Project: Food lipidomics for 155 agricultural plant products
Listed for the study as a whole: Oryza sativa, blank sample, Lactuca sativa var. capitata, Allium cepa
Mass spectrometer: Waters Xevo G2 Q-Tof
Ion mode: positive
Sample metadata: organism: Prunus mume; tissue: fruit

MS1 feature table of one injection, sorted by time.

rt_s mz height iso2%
622 675.7052 4.2e2 -
622 147.9338 9.2e2 -
622 190.9548 9.2e2 -
622 690.5072 4.5e2 -
622 960.9082 4.3e2 -
622 427.3792 7.3e2 -
622 125.1088 5.7e2 -
622 171.1507 5.6e2 -
622 155.1158 5.0e2 -
622 409.3841 1.1e3 -
622 757.5545 7.4e2 -
623 149.9313 1.2e3 -
623 857.7420 7.4e2 -
623 129.1025 5.1e2 -
623 279.1635 5.0e2 -
623 934.8805 5.0e2 -
623 1078.9894 4.4e2 -
623 149.0232 1.1e3 -
623 650.6951 5.3e2 -
623 158.1526 4.1e2 -
624 215.0126 7.8e2 -
624 962.9286 4.1e2 -
624 694.7395 5.7e2 -
624 756.5490 3.4e2 -
624 409.3820 7.2e2 -
624 961.9007 5.2e2 -
624 151.1237 4.0e2 -
625 188.9557 9.0e2 -
625 791.6588 4.7e2 -
625 675.6893 5.9e2 -
625 1032.9393 3.5e2 -
625 693.7335 1.2e3 -
625 650.6862 4.5e2 -
625 649.6913 9.8e2 -
625 960.8946 7.8e2 -
625 409.3750 4.1e2 -
625 848.7515 3.3e2 -
626 667.7024 1.0e3 -
626 817.6706 7.5e2 -
626 301.2086 5.6e2 -
626 167.0346 4.1e2 -
626 139.1242 4.1e2 -
626 857.7415 7.8e2 -
626 667.7318 5.1e2 -
626 913.8502 3.7e2 -
626 338.3407 8.8e2 -
626 279.1573 7.0e2 -
626 128.1077 6.0e2 -
626 169.1374 5.9e2 -
626 428.3863 3.4e2 -
627 170.1304 1.1e3 -
627 690.4960 3.6e2 -
627 756.5717 4.3e2 -
627 912.8446 5.0e2 -
627 207.1588 4.7e2 -
627 151.1193 3.4e2 -
627 857.7283 7.9e2 -
627 858.7458 7.6e2 -
628 693.7333 1.0e3 -
628 886.8423 6.3e2 -
628 791.6532 3.8e2 -
628 129.1066 5.5e2 -
628 950.8963 4.5e2 -
628 151.1250 3.3e2 -
629 149.0243 9.5e2 -
629 392.2891 5.9e2 -
629 927.8624 4.8e2 -
629 692.7058 5.3e2 -
629 913.8555 4.5e2 -
629 183.1430 4.5e2 -
629 871.5643 4.9e2 -
630 1106.0228 4.7e2 -
630 886.8586 3.7e2 -
630 409.3815 3.4e2 -
630 147.9319 1.4e3 -
630 922.8816 3.6e2 -
630 976.8848 1.4e3 -
630 912.8591 7.9e2 -
630 978.8745 4.9e2 -
630 1018.9169 3.9e2 -
631 397.3832 9.4e2 -
631 142.1237 4.7e2 -
631 977.8882 1.4e3 -
631 409.3860 4.7e2 -
631 151.1231 4.3e2 -
631 816.6756 6.9e2 -
631 301.2127 3.4e2 -
631 215.0152 1.1e3 -
632 1052.9836 4.1e2 -
632 149.9343 1.1e3 -
632 409.3796 6.7e2 -
632 137.1089 3.4e2 -
632 688.4893 3.8e2 -
632 188.9604 1.1e3 -
632 699.6682 3.4e2 -
633 1053.0117 7.4e2 -
633 338.3500 5.5e2 -
633 215.0126 4.7e2 -
633 190.9586 1.1e3 -
633 392.2821 4.4e2 -
633 690.4916 3.7e2 -
633 183.0989 3.4e2 -
634 397.3814 6.8e2 -
634 128.1050 5.0e2 -
634 371.3071 4.0e2 -
634 1053.9809 4.0e2 -
634 718.7603 3.9e2 -
634 114.0881 3.3e2 -
634 183.1530 4.0e2 -
634 923.8865 3.7e2 -
634 149.0188 1.1e3 -
634 427.3717 9.0e2 -
635 183.1460 4.2e2 -
635 149.9331 9.3e2 -
635 129.1008 6.2e2 -
635 207.1635 3.9e2 -
635 948.8910 3.8e2 -
635 199.1704 3.5e2 -
636 215.0189 7.3e2 -
636 301.2175 4.9e2 -
636 573.4932 3.7e2 -
636 756.5449 3.5e2 -
636 155.1160 3.9e2 -
636 450.3497 3.7e2 -
636 1054.0085 1.2e3 -
636 719.7484 5.7e2 -
636 1125.0330 5.1e2 -
636 139.1212 4.3e2 -
636 111.0919 7.0e2 -
636 392.2848 6.1e2 -
636 1095.0579 4.0e2 -
637 718.7453 4.8e2 -
637 125.1042 4.1e2 -
637 338.3354 3.6e2 -
637 236.9992 3.4e2 -
637 1054.0270 7.4e2 -
637 409.3818 4.9e2 -
637 151.1255 4.1e2 -
637 183.1513 3.9e2 -
637 156.1375 3.4e2 -
638 427.3764 7.5e2 -
638 114.0927 5.8e2 -
638 690.4941 3.6e2 -
638 816.6632 7.1e2 -
638 169.1270 5.3e2 -
638 428.3783 4.9e2 -
638 236.9929 4.8e2 -
638 871.5896 3.4e2 -
639 129.1040 6.2e2 -
639 1054.0088 5.5e2 -
639 871.5702 6.6e2 -
639 128.1076 6.1e2 -
639 1590.4651 7.5e2 -
639 171.1489 5.5e2 -
639 139.1241 4.2e2 -
639 279.1587 8.3e2 -
639 155.1133 4.2e2 -
640 936.8971 8.2e2 -
640 285.2213 3.9e2 -
640 215.0164 7.1e2 -
640 190.9557 8.6e2 -
640 128.1054 4.2e2 -
640 301.2170 3.9e2 -
641 170.1270 1.2e3 -
641 858.7318 4.0e2 -
641 149.9309 1.3e3 -
641 1053.0244 7.6e2 -
641 857.7121 5.7e2 -
641 818.6860 3.5e2 -
641 125.1066 4.4e2 -
642 427.3777 7.4e2 -
642 183.1460 4.5e2 -
642 756.5591 3.9e2 -
642 155.1218 3.6e2 -
642 338.3450 3.5e2 -
642 118.0868 3.3e2 -
643 688.5051 3.5e2 -
643 392.2950 4.2e2 -
643 818.6921 3.9e2 -
644 936.8844 8.6e2 -
644 690.4971 3.8e2 -
644 1168.0947 3.3e2 -
644 279.1631 4.8e2 -
645 988.9181 9.1e2 -
645 158.1531 4.9e2 -
645 213.1527 4.5e2 -
645 128.1092 3.7e2 -
645 1169.0912 6.6e2 -
645 688.4907 4.1e2 -
645 1003.9233 3.8e2 -
646 689.6275 9.7e2 -
646 392.2901 7.3e2 -
646 690.6328 7.1e2 -
646 989.9214 4.4e2 -
646 872.5747 4.4e2 -
646 408.3731 7.9e2 -
646 1219.9384 6.5e2 -
646 183.1487 5.6e2 -
646 155.1180 4.6e2 -
646 199.1686 4.2e2 -
646 978.8874 3.9e2 -
646 171.1361 3.8e2 -
647 963.9014 1.0e3 -
647 988.8965 6.1e2 -
647 714.5102 4.0e2 -
647 409.3861 6.6e2 -
647 965.9139 4.5e2 -
647 689.6215 1.2e3 -
647 125.1017 4.3e2 -
648 427.3867 7.0e2 -
648 129.1044 4.2e2 -
648 302.2191 3.8e2 -
648 818.6894 4.8e2 -
648 857.7582 3.5e2 -
648 301.2143 6.8e2 -
648 989.9079 5.5e2 -
648 964.8907 4.3e2 -
648 128.1057 4.0e2 -
648 690.6043 3.6e2 -
649 936.8693 7.7e2 -
649 1215.9144 4.5e2 -
649 978.9302 4.2e2 -
649 978.9022 9.4e2 -
649 139.1207 4.5e2 -
649 207.1558 3.4e2 -
649 1004.9213 4.2e2 -
649 279.1632 3.9e2 -
649 1128.0972 9.9e2 -
649 963.8986 9.5e2 -
650 149.9335 1.0e3 -
650 819.6931 4.0e2 -
650 338.3442 7.6e2 -
650 408.3679 6.1e2 -
650 114.0903 4.9e2 -
651 876.8110 3.7e2 -
651 756.5420 5.5e2 -
651 128.1035 3.6e2 -
651 450.3587 3.5e2 -
651 978.8900 9.5e2 -
651 128.1089 5.2e2 -
651 409.3845 4.7e2 -
651 169.1338 1.2e3 -
651 279.1584 5.0e2 -
651 167.0325 4.1e2 -
651 151.1202 3.6e2 -
652 301.2095 6.2e2 -
652 664.6058 6.1e2 -
652 963.9087 4.1e2 -
652 1098.9923 3.9e2 -
652 778.5276 3.8e2 -
652 936.8934 4.3e2 -
653 170.1296 1.4e3 -
653 871.5612 3.3e2 -
653 392.2886 5.6e2 -
653 690.5087 4.7e2 -
653 409.3775 3.9e2 -
653 407.3659 6.7e2 -
653 190.9560 6.5e2 -
653 1101.0252 3.4e2 -
654 1099.0092 9.0e2 -
654 236.9982 4.0e2 -
654 188.9580 9.6e2 -
654 962.9329 4.0e2 -
654 1100.0002 6.0e2 -
655 171.1479 6.1e2 -
655 207.1492 5.6e2 -
655 128.1045 4.2e2 -
655 207.1597 3.6e2 -
655 694.7324 8.1e2 -
655 251.1884 4.3e2 -
655 137.1113 4.0e2 -
655 720.7621 3.3e2 -
656 149.0242 1.2e3 -
656 950.9088 7.0e2 -
656 188.9604 5.6e2 -
656 694.7495 9.5e2 -
656 688.4937 4.9e2 -
656 111.0825 4.0e2 -
657 427.3798 8.2e2 -
657 199.1676 4.3e2 -
657 690.5045 3.5e2 -
657 914.8480 3.5e2 -
658 694.7224 8.7e2 -
658 156.1345 3.9e2 -
658 111.0914 6.6e2 -
658 169.1294 8.2e2 -
658 914.8937 3.7e2 -
659 167.0358 5.9e2 -
659 236.9987 4.3e2 -
659 183.1498 8.6e2 -
659 114.0916 4.9e2 -
659 129.1053 4.8e2 -
659 409.3872 4.3e2 -
660 129.1020 5.3e2 -
660 1113.9154 4.3e2 -
661 183.1544 3.4e2 -
661 215.0176 7.2e2 -
661 301.2164 7.0e2 -
661 171.1507 5.2e2 -
662 190.9544 9.8e2 -
662 190.9591 9.8e2 -
662 125.1080 8.9e2 -
662 139.1245 5.1e2 -
663 149.9317 1.0e3 -
663 427.3713 5.7e2 -
663 450.3669 3.9e2 -
663 169.1340 8.4e2 -
663 690.5032 4.7e2 -
663 279.1612 3.8e2 -
663 129.1031 6.0e2 -
663 301.2238 5.2e2 -
663 167.0326 4.3e2 -
664 125.1039 5.8e2 -
664 756.5427 6.8e2 -
664 207.1596 5.5e2 -
664 199.1733 3.9e2 -
665 756.5550 3.4e2 -
665 215.0164 1.2e3 -
665 1101.0003 8.6e2 -
665 111.0920 8.6e2 -
666 207.1625 4.2e2 -
666 871.5790 4.8e2 -
666 1103.0214 4.4e2 -
666 128.1103 4.1e2 -
667 169.1325 9.5e2 -
667 338.3373 5.6e2 -
667 125.1103 5.0e2 -
667 1143.0635 4.2e2 -
667 1102.0048 1.1e3 -
667 427.3807 6.5e2 -
667 128.1039 5.8e2 -
668 1102.0189 1.3e3 -
668 183.1500 4.4e2 -
668 125.1058 7.6e2 -
668 151.1236 4.0e2 -
668 428.3879 3.8e2 -
669 1143.0394 3.8e2 -
669 171.1487 5.4e2 -
669 688.4756 5.1e2 -
669 1191.8978 4.9e2 -
669 215.0198 4.8e2 -
670 207.1577 5.6e2 -
670 125.1077 4.6e2 -
670 139.1266 6.3e2 -
670 871.5582 3.6e2 -
671 427.3738 7.1e2 -
671 149.9286 1.3e3 -
671 169.1347 8.6e2 -
671 251.1769 3.7e2 -
671 207.1623 3.6e2 -
671 338.3389 3.6e2 -
672 171.1545 3.7e2 -
672 1067.0126 1.3e3 -
672 871.5662 4.6e2 -
672 733.6062 3.8e2 -
672 997.9593 3.4e2 -
672 1109.0634 4.0e2 -
673 301.2172 5.6e2 -
673 1069.0113 3.8e2 -
673 151.1236 4.4e2 -
673 114.0980 3.7e2 -
673 995.9047 6.3e2 -
673 129.1009 6.1e2 -
673 427.3781 6.9e2 -
673 1015.8344 4.6e2 -
674 956.9053 1.0e3 -
674 981.9047 3.6e2 -
674 263.2039 3.4e2 -
674 980.8999 3.3e2 -
674 142.1215 3.4e2 -
674 149.0203 1.3e3 -
674 183.1499 5.8e2 -
674 279.1588 4.6e2 -
674 997.9284 8.6e2 -
674 1045.7608 6.0e2 -
674 1044.7652 4.2e2 -
675 111.0945 1.0e3 -
675 188.9632 6.5e2 -
675 1069.0378 5.3e2 -
675 190.9627 5.1e2 -
675 338.3469 4.5e2 -
675 1046.7663 7.2e2 -
675 981.9367 3.8e2 -
676 996.9341 1.0e3 -
676 957.9076 5.6e2 -
676 982.9184 4.8e2 -
676 199.1666 4.3e2 -
676 995.9227 9.9e2 -
676 1045.7871 6.2e2 -
676 171.1520 3.9e2 -
676 129.1052 3.7e2 -
676 279.1683 3.4e2 -
676 964.9221 3.4e2 -
676 169.1370 7.9e2 -
677 1043.7656 7.7e2 -
677 149.0295 5.4e2 -
677 188.9582 1.1e3 -
677 301.2151 7.1e2 -
677 980.9308 5.7e2 -
677 957.9131 5.6e2 -
